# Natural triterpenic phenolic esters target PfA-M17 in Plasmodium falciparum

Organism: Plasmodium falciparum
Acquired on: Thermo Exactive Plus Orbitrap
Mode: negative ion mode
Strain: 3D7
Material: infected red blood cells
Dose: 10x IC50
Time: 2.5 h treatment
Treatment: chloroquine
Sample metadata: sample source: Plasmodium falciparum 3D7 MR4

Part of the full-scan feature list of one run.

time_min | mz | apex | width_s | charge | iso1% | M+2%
12.37 | 197.079 | 4.9e6 | 3 | 1 | 9 | 1
12.37 | 317.244 | 6.8e5 | 24 | - | - | -
12.40 | 251.051 | 8.2e5 | 35 | 1 | 11 | -
12.40 | 279.082 | 6.6e5 | 21 | 1 | 12 | -
12.40 | 444.209 | 6.5e5 | 6 | 1 | 21 | -
12.41 | 197.079 | 4.8e6 | 2 | - | - | -
12.41 | 229.192 | 1.2e6 | 24 | 1 | 14 | -
12.42 | 200.165 | 2.7e6 | 8 | - | - | -
12.42 | 261.055 | 1.2e6 | 6 | 1 | 10 | 5
12.43 | 138.056 | 2.5e6 | 2 | - | - | -
12.44 | 245.114 | 6.1e5 | 6 | 1 | 12 | -
12.44 | 194.095 | 5.8e5 | 22 | - | - | -
12.45 | 158.118 | 1.9e6 | 34 | - | - | -
12.45 | 217.108 | 1.9e6 | 147 | - | - | -
12.45 | 289.213 | 1.5e6 | 33 | 1 | 16 | -
12.45 | 373.307 | 1.1e6 | 24 | 1 | 23 | -
12.46 | 209.058 | 7.3e5 | 43 | - | - | -
12.47 | 264.048 | 7.7e5 | 5 | 1 | 13 | -
12.48 | 182.045 | 4.9e6 | 5 | 1 | 9 | -
12.48 | 123.032 | 1.8e6 | 5 | 1 | 6 | -
12.48 | 240.160 | 7.0e5 | 14 | 1 | 13 | -
12.48 | 443.124 | 6.6e5 | 5 | 1 | 15 | -
12.51 | 236.023 | 8.6e5 | 5 | 1 | 8 | -
12.52 | 173.081 | 5.5e6 | 13 | - | - | -
12.52 | 302.099 | 2.5e6 | 6 | 1 | 12 | -
12.52 | 141.055 | 1.4e6 | 13 | 1 | 9 | -
12.52 | 219.143 | 9.4e5 | 35 | - | - | -
12.52 | 390.286 | 5.6e5 | 34 | - | - | -
12.52 | 185.043 | 5.4e5 | 34 | - | - | -
12.56 | 226.144 | 1.3e6 | 45 | - | - | -
12.56 | 177.022 | 8.8e5 | 5 | 1 | 7 | -
12.57 | 152.071 | 1.1e6 | 5 | 1 | 9 | -
12.57 | 296.184 | 8.7e5 | 31 | 1 | 14 | -
12.59 | 191.096 | 7.5e5 | 5 | - | - | -
12.61 | 217.002 | 1.0e6 | 42 | - | - | -
12.62 | 200.165 | 4.0e6 | 20 | 1 | 12 | -
12.62 | 276.198 | 1.7e6 | 42 | 1 | 14 | -
12.65 | 174.040 | 2.8e6 | 6 | 1 | 6 | -
12.65 | 236.023 | 1.1e6 | 5 | 1 | 8 | -
12.66 | 160.025 | 3.9e6 | 3 | 1 | 6 | 1
12.68 | 160.025 | 4.4e6 | 13 | - | - | -
12.71 | 133.014 | 3.3e6 | 14 | - | - | -
12.71 | 343.075 | 7.7e5 | 6 | 1 | 12 | -
12.71 | 523.152 | 5.6e5 | 3 | 1 | 22 | -
12.73 | 145.050 | 7.0e5 | 9 | 1 | 9 | -
12.74 | 440.251 | 5.9e5 | 6 | 1 | 20 | -
12.75 | 218.139 | 4.9e6 | 3 | - | - | -
12.75 | 173.081 | 4.7e6 | 3 | - | - | -
12.75 | 177.076 | 3.3e6 | 3 | - | - | -
12.75 | 159.066 | 9.1e5 | 41 | - | - | -
12.76 | 156.103 | 5.7e5 | 79 | 1 | 10 | -
12.79 | 200.165 | 3.3e6 | 7 | - | - | -
12.79 | 245.114 | 1.2e6 | 6 | 1 | 12 | -
12.79 | 257.078 | 8.1e5 | 5 | 1 | 11 | -
12.79 | 341.244 | 6.3e5 | 43 | - | - | -
12.82 | 335.210 | 6.5e5 | 20 | 1 | 21 | 33
12.83 | 243.062 | 2.2e6 | 5 | 1 | 10 | -
12.83 | 261.055 | 1.4e6 | 5 | 1 | 10 | 5
12.84 | 145.014 | 1.4e6 | 2 | - | - | -
12.84 | 387.286 | 5.7e5 | 42 | 1 | 20 | -
12.85 | 177.076 | 2.6e6 | 5 | - | - | -
12.88 | 259.129 | 8.2e5 | 6 | 1 | 12 | -
12.89 | 349.026 | 6.0e5 | 6 | 1 | 13 | -
12.91 | 376.136 | 2.4e6 | 6 | 1 | 15 | -
12.91 | 232.046 | 1.8e6 | 5 | 1 | 9 | -
12.91 | 166.996 | 1.4e6 | 6 | - | - | -
12.91 | 147.066 | 9.9e5 | 15 | - | - | -
12.91 | 313.017 | 6.0e5 | 4 | 1 | 10 | -
12.92 | 218.066 | 2.3e6 | 5 | 1 | 9 | -
12.94 | 218.139 | 3.6e6 | 7 | - | - | -
12.94 | 177.076 | 2.4e6 | 6 | - | - | -
12.94 | 245.077 | 1.1e6 | 6 | - | - | -
12.94 | 115.040 | 7.9e5 | 12 | 1 | 6 | -
12.95 | 145.087 | 2.4e6 | 6 | - | - | -
12.95 | 359.255 | 1.4e6 | 23 | 1 | 22 | -
12.96 | 244.191 | 3.6e6 | 17 | 1 | 14 | -
12.97 | 256.191 | 1.0e6 | 13 | 1 | 16 | -
12.98 | 117.056 | 1.8e6 | 10 | 1 | 6 | -
12.98 | 143.071 | 1.2e6 | 9 | - | - | -
12.99 | 145.087 | 2.5e6 | 5 | 1 | 9 | -
12.99 | 157.050 | 8.1e5 | 7 | 1 | 8 | -
12.99 | 131.071 | 6.5e5 | 27 | 1 | 8 | -
12.99 | 175.024 | 5.4e5 | 5 | - | - | -
13.01 | 246.061 | 1.1e6 | 4 | 1 | 12 | -
13.05 | 306.066 | 3.6e6 | 7 | 2 | 23 | -
13.06 | 917.219 | 2.9e6 | 5 | 2 | 76 | -
13.07 | 633.125 | 1.1e6 | 11 | - | - | -
13.08 | 215.184 | 8.4e5 | 2 | - | - | -
13.08 | 611.163 | 6.5e5 | 6 | - | - | -
13.10 | 275.088 | 2.0e6 | 5 | 1 | 11 | -
13.12 | 160.025 | 8.0e5 | 12 | - | - | -
13.13 | 218.139 | 3.0e6 | 7 | - | - | -
13.13 | 417.198 | 9.0e5 | 5 | 1 | 18 | -
13.13 | 289.221 | 7.1e5 | 3 | 1 | 8 | -
13.13 | 228.051 | 5.4e5 | 5 | - | - | -
13.14 | 554.122 | 1.5e6 | 6 | 1 | 19 | 8
13.16 | 259.129 | 3.0e6 | 2 | - | - | -
13.16 | 143.071 | 2.5e6 | 8 | 1 | 7 | -
13.16 | 202.108 | 2.0e6 | 6 | 1 | 10 | -
13.16 | 197.079 | 1.4e6 | 14 | 1 | 10 | -
13.16 | 262.129 | 1.0e6 | 13 | 1 | 13 | -
13.16 | 290.160 | 7.4e5 | 10 | 1 | 14 | -
13.16 | 263.149 | 6.8e5 | 27 | 1 | 17 | -
13.17 | 187.097 | 7.8e5 | 6 | 1 | 9 | -
13.18 | 233.102 | 4.2e6 | 13 | - | - | -
13.18 | 238.085 | 6.7e5 | 10 | 1 | 9 | 31
13.19 | 159.066 | 3.4e6 | 6 | 1 | 8 | -
13.19 | 265.082 | 1.7e6 | 5 | 1 | 13 | -
13.19 | 145.050 | 1.2e6 | 8 | - | - | -
13.19 | 158.082 | 8.4e5 | 6 | 1 | 6 | -
13.19 | 112.985 | 7.6e5 | 9 | - | - | -
13.19 | 219.087 | 6.2e5 | 28 | - | - | -
13.20 | 288.218 | 5.4e6 | 12 | 1 | 15 | -
13.20 | 258.207 | 3.0e6 | 13 | 1 | 15 | -
13.20 | 276.198 | 9.8e5 | 18 | 1 | 15 | 6
13.20 | 260.150 | 6.2e5 | 31 | - | - | -
13.21 | 191.019 | 4.2e6 | 3 | - | - | -
13.22 | 473.134 | 6.7e5 | 6 | 1 | 18 | -
13.25 | 129.019 | 3.4e6 | 6 | 1 | 6 | -
13.25 | 382.100 | 3.2e6 | 5 | 1 | 14 | -
13.25 | 364.082 | 6.2e5 | 5 | 1 | 13 | -
13.28 | 205.035 | 9.7e5 | 6 | 1 | 8 | -
13.30 | 218.139 | 2.8e6 | 7 | - | - | -
13.30 | 417.162 | 1.1e6 | 6 | 1 | 18 | -
13.31 | 316.151 | 8.0e5 | 5 | 1 | 15 | -
13.33 | 217.016 | 6.0e5 | 13 | 1 | 10 | 27
13.34 | 161.082 | 4.2e6 | 10 | 1 | 7 | -
13.34 | 111.009 | 6.1e5 | 8 | - | - | -
13.37 | 174.956 | 4.4e6 | 7 | - | - | -
13.39 | 115.003 | 3.6e6 | 2 | - | - | -
13.39 | 290.214 | 2.3e6 | 14 | 1 | 14 | 5
13.40 | 143.071 | 2.6e6 | 3 | - | - | -
13.41 | 516.230 | 9.6e5 | 5 | 1 | 22 | -
13.42 | 115.003 | 3.9e6 | 3 | 1 | 5 | -
13.42 | 231.014 | 1.0e6 | 4 | 1 | 10 | -
13.42 | 443.124 | 9.3e5 | 6 | 1 | 19 | -
13.44 | 141.017 | 3.2e6 | 12 | - | - | -
13.44 | 173.082 | 2.9e6 | 7 | - | - | -
13.44 | 242.212 | 2.5e6 | 13 | - | - | -
13.44 | 386.015 | 9.6e5 | 5 | 1 | 11 | -
13.44 | 336.050 | 5.3e5 | 5 | 1 | 11 | -
13.46 | 143.071 | 3.8e6 | 6 | 1 | 9 | -
13.47 | 218.139 | 3.0e6 | 7 | - | - | -
13.47 | 244.155 | 2.3e6 | 31 | 1 | 13 | -
13.47 | 390.115 | 6.7e5 | 6 | 1 | 19 | -
13.50 | 304.176 | 1.3e6 | 32 | 1 | 15 | -
13.52 | 248.023 | 1.6e6 | 6 | 1 | 9 | 5
13.53 | 435.118 | 1.2e6 | 5 | 1 | 17 | -
13.53 | 429.020 | 1.0e6 | 5 | 1 | 10 | -
13.53 | 228.160 | 7.4e5 | 10 | 1 | 14 | -
13.54 | 131.071 | 3.7e6 | 7 | - | - | -
13.55 | 214.181 | 5.3e6 | 3 | - | - | -
13.55 | 218.139 | 2.8e6 | 5 | - | - | -
13.55 | 443.124 | 1.1e6 | 5 | 1 | 17 | -
13.56 | 230.176 | 1.4e6 | 21 | 1 | 14 | -
13.56 | 274.166 | 1.4e6 | 24 | 1 | 16 | -
13.57 | 399.009 | 2.6e6 | 4 | 1 | 8 | 3
13.57 | 246.017 | 6.8e5 | 6 | - | - | -
13.58 | 273.001 | 5.8e5 | 5 | - | - | -
13.58 | 360.970 | 5.3e5 | 3 | - | - | -
13.59 | 678.983 | 8.1e5 | 3 | 1 | 13 | -
13.59 | 461.010 | 7.0e5 | 4 | - | - | -
13.60 | 604.069 | 4.8e6 | 4 | 1 | 18 | -
13.60 | 524.981 | 1.8e6 | 3 | 1 | 11 | -
13.60 | 751.039 | 8.2e5 | 3 | 1 | 25 | -
13.60 | 377.012 | 5.4e5 | 4 | - | - | -
13.60 | 905.042 | 5.3e5 | 2 | - | - | -
13.60 | 274.981 | 3.2e6 | 4 | 1 | 7 | -
13.60 | 202.035 | 2.1e6 | 4 | 1 | 7 | -
13.60 | 308.978 | 1.3e6 | 4 | 1 | 7 | -
13.60 | 210.982 | 1.1e6 | 5 | - | - | -
13.60 | 377.085 | 9.1e5 | 4 | - | - | -
13.61 | 544.963 | 1.2e6 | 3 | 1 | 10 | -
13.61 | 450.981 | 7.4e5 | 4 | - | - | -
13.61 | 484.941 | 6.6e5 | 3 | - | - | -
13.61 | 418.039 | 6.3e5 | 3 | - | - | -
13.62 | 741.011 | 5.2e6 | 5 | 1 | 18 | 6
13.62 | 185.988 | 2.6e6 | 5 | - | - | -
13.62 | 690.915 | 2.6e6 | 4 | 1 | 8 | 5
13.62 | 186.989 | 1.2e6 | 5 | - | - | -
13.62 | 184.989 | 1.0e6 | 5 | - | - | -
13.62 | 780.032 | 6.5e5 | 4 | 1 | 22 | -
13.63 | 290.967 | 1.4e6 | 6 | - | - | -
13.63 | 184.982 | 1.1e6 | 5 | - | - | -
13.63 | 916.974 | 1.0e6 | 5 | 1 | 25 | -
13.63 | 131.071 | 8.7e5 | 5 | - | - | -
13.63 | 282.020 | 7.5e5 | 4 | - | - | -
13.63 | 466.931 | 7.2e5 | 5 | - | - | -
13.63 | 784.863 | 6.6e5 | 3 | - | - | -
13.63 | 546.942 | 6.3e5 | 4 | - | - | -
13.64 | 536.913 | 4.9e6 | 5 | 1 | 7 | 4
13.64 | 127.584 | 2.3e6 | 4 | - | - | -
13.64 | 184.981 | 9.1e5 | 5 | - | - | -
13.64 | 374.878 | 7.9e5 | 10 | - | - | -
13.64 | 712.876 | 7.5e5 | 4 | - | - | -
13.64 | 897.892 | 7.4e5 | 4 | - | - | -
13.64 | 350.903 | 5.7e5 | 9 | - | - | -
13.65 | 184.989 | 6.7e5 | 6 | - | - | -
13.65 | 809.910 | 5.6e5 | 5 | - | - | -
13.66 | 168.990 | 3.2e6 | 3 | - | - | -
13.66 | 855.404 | 7.0e5 | 7 | - | - | -
13.66 | 534.869 | 6.8e5 | 11 | - | - | -
13.66 | 354.983 | 5.7e5 | 4 | - | - | -
13.67 | 790.829 | 5.1e6 | 7 | 1 | 11 | -
13.67 | 246.061 | 3.0e6 | 2 | - | - | -
13.67 | 302.533 | 2.0e6 | 6 | 2 | 22 | -
13.67 | 484.062 | 1.0e6 | 3 | 1 | 18 | -
13.67 | 641.321 | 8.0e5 | 8 | - | - | -
13.67 | 479.046 | 5.7e5 | 5 | - | - | -
13.68 | 614.865 | 3.7e6 | 8 | 1 | 9 | -
13.68 | 174.972 | 2.4e6 | 3 | - | - | -
13.68 | 358.906 | 1.8e6 | 11 | - | - | -
13.68 | 200.953 | 1.7e6 | 7 | - | - | -
13.68 | 174.892 | 1.6e6 | 6 | - | - | -
13.68 | 782.036 | 1.6e6 | 6 | 1 | 20 | 8
13.68 | 174.938 | 1.5e6 | 2 | - | - | -
13.68 | 303.083 | 9.8e5 | 5 | 1 | 10 | -
13.68 | 739.392 | 8.4e5 | 9 | 1 | 18 | -
13.68 | 553.339 | 8.2e5 | 10 | - | - | -
13.68 | 943.386 | 8.0e5 | 7 | 1 | 18 | -
13.68 | 791.330 | 7.1e5 | 5 | 2 | 82 | -
13.68 | 830.424 | 5.5e5 | 3 | - | - | -
13.69 | 649.996 | 2.2e6 | 6 | - | - | -
13.69 | 127.584 | 2.1e6 | 9 | - | - | -
13.69 | 174.940 | 1.9e6 | 3 | - | - | -
13.69 | 175.019 | 1.8e6 | 7 | - | - | -
13.69 | 201.412 | 1.6e6 | 11 | - | - | -
13.69 | 810.439 | 1.5e6 | 6 | 1 | 19 | -
13.69 | 966.792 | 1.2e6 | 6 | 1 | 17 | -
13.69 | 465.357 | 7.9e5 | 11 | - | - | -
13.69 | 915.355 | 6.9e5 | 9 | - | - | -
13.69 | 174.627 | 6.8e5 | 10 | - | - | -
13.69 | 520.918 | 6.5e5 | 5 | - | - | -
13.70 | 168.990 | 5.1e6 | 3 | 1 | 3 | -
13.70 | 344.954 | 3.7e6 | 5 | 1 | 3 | 3
13.70 | 703.349 | 6.9e5 | 7 | - | - | -
13.70 | 174.970 | 6.3e5 | 8 | - | - | -
13.70 | 898.922 | 5.7e5 | 6 | 1 | 21 | -
13.70 | 597.146 | 5.5e5 | 5 | - | - | -
13.70 | 189.076 | 5.5e5 | 6 | - | - | -
13.71 | 742.067 | 3.8e6 | 7 | 1 | 24 | 6
13.71 | 918.030 | 2.3e6 | 6 | 1 | 26 | 8
13.71 | 898.420 | 1.8e6 | 6 | 1 | 15 | -
13.71 | 986.402 | 1.4e6 | 6 | 1 | 16 | -
13.72 | 259.056 | 6.0e5 | 6 | - | - | -
13.73 | 175.020 | 1.6e6 | 13 | - | - | -
13.73 | 154.998 | 1.1e6 | 6 | - | - | -
13.73 | 496.942 | 9.8e5 | 5 | - | - | -
13.73 | 348.973 | 9.4e5 | 7 | - | - | -
13.73 | 129.019 | 9.2e5 | 5 | - | - | -
13.73 | 827.374 | 8.2e5 | 10 | - | - | -
13.73 | 651.410 | 5.4e5 | 10 | - | - | -
13.74 | 111.009 | 1.9e6 | 7 | 1 | 6 | -
13.74 | 320.978 | 1.3e6 | 6 | - | - | -
13.74 | 755.758 | 5.8e5 | 10 | - | - | -
13.75 | 247.065 | 5.4e6 | 3 | 1 | 3 | 2
13.75 | 289.067 | 1.5e6 | 6 | - | - | -
13.75 | 228.051 | 1.4e6 | 5 | 1 | 11 | -
13.75 | 175.021 | 1.0e6 | 3 | - | - | -
13.75 | 480.042 | 8.4e5 | 5 | - | - | -
13.75 | 317.098 | 6.0e5 | 6 | 1 | 19 | -
13.75 | 440.131 | 5.5e5 | 6 | 1 | 24 | -
13.76 | 174.893 | 1.2e6 | 7 | - | - | -
13.76 | 579.795 | 1.0e6 | 12 | - | - | -
13.76 | 493.062 | 7.1e5 | 6 | - | - | -
13.76 | 174.990 | 6.7e5 | 2 | - | - | -
13.77 | 173.082 | 4.7e6 | 2 | - | - | -
13.77 | 350.931 | 2.3e6 | 7 | - | - | -
13.77 | 304.078 | 8.1e5 | 6 | 1 | 10 | -
13.77 | 174.974 | 7.8e5 | 3 | - | - | -
13.78 | 174.960 | 4.9e6 | 3 | 1 | 2 | -
13.78 | 350.909 | 1.8e6 | 2 | - | - | -
13.78 | 174.973 | 9.8e5 | 3 | - | - | -
13.78 | 166.975 | 6.5e5 | 2 | - | - | -
13.78 | 403.831 | 2.2e6 | 29 | - | - | -
13.78 | 422.025 | 9.2e5 | 7 | 1 | 13 | -
13.78 | 174.964 | 7.7e5 | 10 | - | - | -
13.78 | 133.014 | 6.9e5 | 31 | - | - | -
13.78 | 324.050 | 6.6e5 | 5 | 1 | 8 | -
13.80 | 209.058 | 6.1e5 | 16 | - | - | -
13.81 | 268.132 | 2.2e6 | 9 | 1 | 12 | 32
13.82 | 159.066 | 2.4e6 | 7 | 1 | 8 | -
13.82 | 663.085 | 8.7e5 | 5 | 1 | 24 | -
13.82 | 548.866 | 8.1e5 | 18 | - | - | -
13.82 | 174.940 | 7.0e5 | 3 | - | - | -
13.82 | 309.039 | 6.2e5 | 5 | - | - | -
13.83 | 338.988 | 3.7e6 | 6 | 1 | 7 | 22
13.83 | 514.952 | 1.9e6 | 6 | 1 | 8 | -
13.83 | 174.973 | 7.2e5 | 4 | - | - | -
13.83 | 414.044 | 6.4e5 | 3 | - | - | -
13.84 | 228.196 | 2.1e6 | 54 | - | - | -
13.84 | 617.980 | 1.2e6 | 5 | 1 | 12 | -
13.84 | 754.921 | 7.2e5 | 6 | 1 | 15 | -
13.84 | 167.978 | 6.5e5 | 5 | - | - | -
13.85 | 342.939 | 5.2e6 | 5 | 1 | 4 | 3
13.85 | 334.957 | 5.0e6 | 3 | 1 | 6 | 2
13.85 | 442.016 | 3.6e6 | 5 | 1 | 10 | 3
13.85 | 578.958 | 3.0e6 | 5 | 1 | 10 | -
13.85 | 518.902 | 9.4e5 | 5 | - | - | -
13.88 | 176.926 | 1.1e6 | 4 | - | - | -
13.89 | 176.935 | 2.2e6 | 6 | - | - | -
13.89 | 352.899 | 1.2e6 | 6 | - | - | -
13.89 | 145.087 | 8.6e5 | 3 | - | - | -
13.89 | 528.863 | 6.3e5 | 6 | - | - | -
13.89 | 500.962 | 5.9e5 | 4 | - | - | -
13.91 | 140.967 | 1.9e6 | 5 | - | - | -
13.92 | 624.851 | 2.2e6 | 6 | - | - | -
13.92 | 370.891 | 1.4e6 | 4 | - | - | -
13.92 | 155.071 | 1.0e6 | 11 | - | - | -
13.92 | 270.976 | 7.6e5 | 7 | - | - | -
13.93 | 145.087 | 1.8e6 | 2 | - | - | -
13.95 | 214.181 | 4.2e6 | 14 | - | - | -
13.95 | 401.050 | 2.0e6 | 6 | 1 | 13 | 4
13.95 | 203.056 | 6.6e5 | 7 | 1 | 10 | -
13.95 | 479.046 | 5.9e5 | 6 | 1 | 12 | -
13.96 | 347.171 | 2.1e6 | 5 | 1 | 20 | -
13.96 | 131.071 | 2.0e6 | 9 | 1 | 7 | -
13.97 | 154.965 | 7.8e5 | 5 | - | - | -
13.97 | 111.081 | 4.0e6 | 2 | - | - | -
13.97 | 208.061 | 7.6e5 | 6 | 1 | 10 | -
13.98 | 136.076 | 9.0e5 | 15 | 1 | 10 | -
13.98 | 196.976 | 7.1e5 | 6 | - | - | -
13.98 | 350.910 | 6.7e5 | 6 | - | - | -
13.98 | 558.063 | 6.4e5 | 6 | 1 | 19 | -
13.99 | 141.055 | 1.1e6 | 6 | 1 | 9 | -
14.00 | 175.096 | 3.1e6 | 2 | - | - | -
14.00 | 175.020 | 5.8e5 | 6 | - | - | -
14.01 | 111.081 | 4.7e6 | 3 | - | - | -
14.03 | 303.083 | 3.5e6 | 6 | 1 | 11 | -
14.03 | 598.051 | 1.5e6 | 5 | 1 | 21 | -
14.03 | 299.233 | 5.5e5 | 9 | 1 | 21 | -
14.04 | 111.081 | 4.8e6 | 11 | 1 | 8 | -
14.04 | 156.074 | 3.7e6 | 13 | 1 | 4 | -
14.04 | 218.139 | 3.3e6 | 10 | - | - | -
14.04 | 372.902 | 1.0e6 | 13 | - | - | -
14.05 | 174.953 | 2.8e6 | 7 | - | - | -
14.05 | 145.087 | 2.7e6 | 7 | - | - | -
14.05 | 350.911 | 6.6e5 | 5 | - | - | -
14.06 | 248.023 | 1.3e6 | 2 | - | - | -
14.07 | 161.082 | 2.7e6 | 7 | 1 | 7 | -
14.07 | 276.987 | 2.3e6 | 2 | - | - | -
14.08 | 415.354 | 4.6e6 | 10 | 1 | 25 | 4
14.08 | 215.184 | 2.1e6 | 10 | 1 | 6 | -
14.08 | 391.309 | 1.8e6 | 9 | 1 | 22 | 32
14.08 | 174.960 | 1.7e6 | 7 | - | - | -
14.09 | 302.233 | 4.2e6 | 9 | 1 | 17 | -
14.10 | 248.023 | 3.4e6 | 5 | 1 | 9 | 4
14.13 | 452.952 | 3.7e6 | 6 | 1 | 5 | 3
14.13 | 777.949 | 1.5e6 | 6 | 1 | 16 | 6
14.13 | 628.915 | 8.1e5 | 6 | 1 | 9 | -
14.13 | 853.050 | 7.4e5 | 4 | 1 | 20 | -
14.14 | 355.260 | 2.2e6 | 10 | - | - | -
14.14 | 704.016 | 7.0e5 | 4 | 1 | 22 | -
14.16 | 378.097 | 2.3e6 | 5 | 1 | 14 | 4
14.17 | 143.035 | 2.7e6 | 2 | - | - | -
14.18 | 386.162 | 5.6e5 | 5 | 2 | 35 | -
14.18 | 401.015 | 1.5e6 | 5 | 1 | 12 | -
14.18 | 377.135 | 6.1e5 | 6 | 1 | 21 | -
14.19 | 303.083 | 1.0e6 | 5 | 1 | 11 | -
14.20 | 218.139 | 3.7e6 | 5 | 1 | 12 | -
14.20 | 306.048 | 2.0e6 | 2 | - | - | -
14.20 | 246.171 | 7.1e5 | 47 | - | - | -
14.21 | 158.118 | 1.6e6 | 24 | 1 | 10 | -
14.22 | 232.155 | 3.5e6 | 13 | - | - | -
14.22 | 182.988 | 2.0e6 | 5 | - | - | -
14.23 | 268.191 | 6.6e5 | 10 | 1 | 18 | -
14.24 | 260.150 | 1.2e6 | 23 | 1 | 14 | -
14.25 | 481.008 | 1.1e6 | 6 | 1 | 12 | -
14.26 | 226.996 | 1.0e6 | 6 | - | - | -
14.26 | 200.129 | 5.9e5 | 11 | - | - | -
14.27 | 196.938 | 1.1e6 | 71 | - | - | -
14.29 | 344.244 | 6.4e5 | 20 | - | - | -
14.30 | 182.988 | 3.5e6 | 5 | - | - | -
14.30 | 174.960 | 1.1e6 | 17 | - | - | -
14.31 | 341.039 | 2.2e6 | 5 | 1 | 10 | -
14.32 | 232.155 | 5.0e6 | 6 | - | - | -
14.32 | 443.183 | 8.3e5 | 6 | 2 | 45 | -
14.34 | 410.027 | 1.1e6 | 5 | 1 | 11 | -
14.34 | 362.616 | 7.5e5 | 5 | 2 | 30 | -
14.34 | 212.980 | 5.8e5 | 5 | - | - | -
14.35 | 158.082 | 7.1e5 | 6 | - | - | -
14.36 | 284.223 | 1.3e6 | 7 | 1 | 19 | -
14.36 | 272.223 | 7.9e5 | 8 | 1 | 17 | -
14.36 | 457.602 | 5.9e5 | 6 | 2 | 35 | -
14.37 | 464.097 | 6.7e5 | 5 | 1 | 15 | -
14.37 | 243.009 | 6.7e5 | 25 | - | - | -
14.37 | 224.056 | 6.7e5 | 6 | 1 | 12 | -
14.38 | 182.988 | 4.2e6 | 10 | 1 | 3 | -
14.40 | 286.238 | 3.5e6 | 7 | 1 | 17 | -
14.40 | 280.132 | 9.5e5 | 9 | 1 | 14 | 34
14.41 | 304.176 | 2.2e6 | 10 | 1 | 16 | -
14.41 | 462.066 | 1.2e6 | 6 | 1 | 15 | -
14.41 | 215.176 | 1.2e6 | 12 | 1 | 13 | -
14.41 | 112.985 | 5.9e5 | 27 | - | - | -
14.42 | 302.051 | 1.6e6 | 5 | 1 | 13 | -
14.42 | 496.026 | 1.7e6 | 5 | 1 | 14 | -
14.44 | 172.098 | 3.0e6 | 6 | 1 | 8 | -
14.46 | 129.055 | 2.0e6 | 6 | 1 | 6 | -
14.46 | 127.076 | 9.8e5 | 43 | 1 | 9 | -
14.48 | 191.092 | 4.2e6 | 5 | - | - | -
